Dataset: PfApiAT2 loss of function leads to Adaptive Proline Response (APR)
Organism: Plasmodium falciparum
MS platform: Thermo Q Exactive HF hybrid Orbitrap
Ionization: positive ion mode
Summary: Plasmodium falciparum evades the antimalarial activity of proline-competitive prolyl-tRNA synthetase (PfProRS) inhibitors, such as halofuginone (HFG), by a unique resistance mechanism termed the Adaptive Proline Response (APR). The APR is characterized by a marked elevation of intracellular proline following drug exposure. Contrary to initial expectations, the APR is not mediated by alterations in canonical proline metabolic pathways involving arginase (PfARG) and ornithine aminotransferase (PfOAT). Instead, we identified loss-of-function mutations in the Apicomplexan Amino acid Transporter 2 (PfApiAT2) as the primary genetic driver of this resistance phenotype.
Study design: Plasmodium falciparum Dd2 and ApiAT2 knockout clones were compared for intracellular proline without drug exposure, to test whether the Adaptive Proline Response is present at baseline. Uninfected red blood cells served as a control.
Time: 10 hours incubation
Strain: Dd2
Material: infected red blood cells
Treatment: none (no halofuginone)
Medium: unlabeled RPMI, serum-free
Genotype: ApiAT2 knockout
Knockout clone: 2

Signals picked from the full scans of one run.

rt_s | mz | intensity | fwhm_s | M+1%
89 | 158.027 | 3.2e6 | 9 | -
89 | 118.065 | 4.9e5 | 6 | -
90 | 102.128 | 2.8e5 | 4 | -
90 | 74.096 | 1.7e6 | 6 | -
91 | 158.027 | 2.9e6 | 1 | -
93 | 424.362 | 3.9e5 | 3 | 20
94 | 102.128 | 3.1e5 | 3 | -
94 | 429.318 | 2.7e5 | 3 | 26
95 | 794.684 | 5.0e5 | 4 | 52
96 | 766.653 | 1.1e6 | 5 | 46
96 | 792.670 | 6.7e5 | 3 | 47
96 | 680.580 | 5.2e5 | 3 | -
96 | 740.638 | 4.3e5 | 4 | 50
96 | 764.638 | 3.1e5 | 5 | 46
96 | 678.565 | 3.4e5 | 6 | 48
97 | 666.602 | 5.9e5 | 4 | -
97 | 684.201 | 2.9e5 | 4 | 61
97 | 671.560 | 4.0e5 | 5 | -
97 | 691.604 | 2.9e5 | 5 | -
97 | 668.616 | 2.8e5 | 4 | 50
97 | 73.715 | 7.8e5 | 2 | -
98 | 664.585 | 1.8e6 | 4 | -
98 | 363.288 | 4.2e5 | 4 | -
98 | 623.561 | 3.7e5 | 3 | -
98 | 591.534 | 3.2e5 | 5 | -
98 | 611.183 | 2.8e5 | 4 | -
98 | 667.527 | 7.4e5 | 5 | -
98 | 387.289 | 4.8e5 | 5 | -
98 | 269.226 | 4.2e5 | 5 | 27
98 | 71.175 | 2.9e5 | 2 | -
98 | 667.605 | 2.7e5 | 4 | -
98 | 605.550 | 1.8e6 | 5 | 47
98 | 621.545 | 9.8e5 | 4 | -
98 | 625.518 | 4.2e5 | 5 | -
98 | 693.541 | 3.2e5 | 4 | -
98 | 680.521 | 2.9e5 | 4 | -
98 | 708.510 | 1.2e6 | 4 | 49
98 | 652.586 | 3.3e5 | 4 | -
98 | 219.174 | 2.9e5 | 4 | -
98 | 73.618 | 2.9e5 | 4 | -
99 | 684.554 | 2.8e6 | 4 | 54
99 | 680.478 | 2.0e6 | 4 | 49
99 | 601.518 | 1.9e6 | 5 | 47
99 | 645.543 | 1.4e6 | 5 | 62
99 | 70.951 | 1.1e6 | 4 | -
99 | 624.555 | 1.1e6 | 4 | 48
99 | 70.727 | 1.0e6 | 4 | -
99 | 665.589 | 8.3e5 | 4 | -
99 | 361.273 | 8.2e5 | 4 | 26
99 | 669.544 | 7.9e5 | 5 | 43
99 | 73.394 | 6.6e5 | 4 | -
99 | 648.555 | 4.8e5 | 4 | 43
99 | 287.236 | 4.7e5 | 4 | 23
99 | 610.183 | 4.6e5 | 4 | -
99 | 674.570 | 4.4e5 | 4 | -
99 | 71.063 | 4.0e5 | 4 | -
99 | 70.839 | 3.8e5 | 4 | -
99 | 621.309 | 3.8e5 | 3 | 37
99 | 70.950 | 3.6e5 | 4 | -
99 | 70.726 | 3.3e5 | 4 | -
99 | 73.170 | 3.2e5 | 4 | -
99 | 650.570 | 3.2e5 | 5 | 45
99 | 676.549 | 3.2e5 | 6 | -
99 | 672.560 | 2.9e5 | 4 | 26
99 | 73.505 | 2.8e5 | 4 | -
99 | 643.527 | 3.2e6 | 5 | 45
99 | 608.524 | 3.1e6 | 4 | 39
99 | 641.511 | 2.3e6 | 4 | 42
99 | 619.529 | 1.9e6 | 4 | 48
99 | 656.524 | 1.8e6 | 4 | 40
99 | 575.502 | 1.5e6 | 4 | 40
99 | 639.496 | 1.3e6 | 4 | 40
99 | 584.524 | 1.2e6 | 4 | 47
99 | 626.570 | 1.1e6 | 4 | 49
99 | 73.716 | 1.1e6 | 2 | -
99 | 595.529 | 9.9e5 | 4 | 40
99 | 682.539 | 9.3e5 | 5 | 56
99 | 335.257 | 8.2e5 | 4 | 25
99 | 70.503 | 7.5e5 | 4 | -
99 | 622.542 | 7.2e5 | 4 | 25
99 | 263.236 | 7.1e5 | 4 | 23
99 | 599.503 | 6.6e5 | 5 | 47
99 | 327.289 | 6.0e5 | 5 | 27
99 | 598.540 | 5.7e5 | 4 | 42
99 | 654.566 | 5.4e5 | 6 | 53
99 | 536.165 | 5.1e5 | 4 | 45
99 | 73.827 | 4.5e5 | 4 | -
99 | 359.257 | 4.1e5 | 4 | 34
99 | 708.555 | 3.6e5 | 5 | -
99 | 691.526 | 3.6e5 | 5 | -
99 | 285.221 | 3.5e5 | 5 | -
99 | 73.714 | 3.4e5 | 2 | -
99 | 668.529 | 3.3e5 | 4 | -
99 | 593.514 | 3.2e5 | 4 | 51
99 | 607.390 | 2.8e5 | 4 | -
99 | 615.496 | 1.9e6 | 5 | 45
99 | 665.510 | 9.5e5 | 5 | 55
99 | 311.257 | 8.4e5 | 4 | 22
99 | 591.498 | 7.6e5 | 4 | 47
99 | 627.534 | 4.5e5 | 5 | -
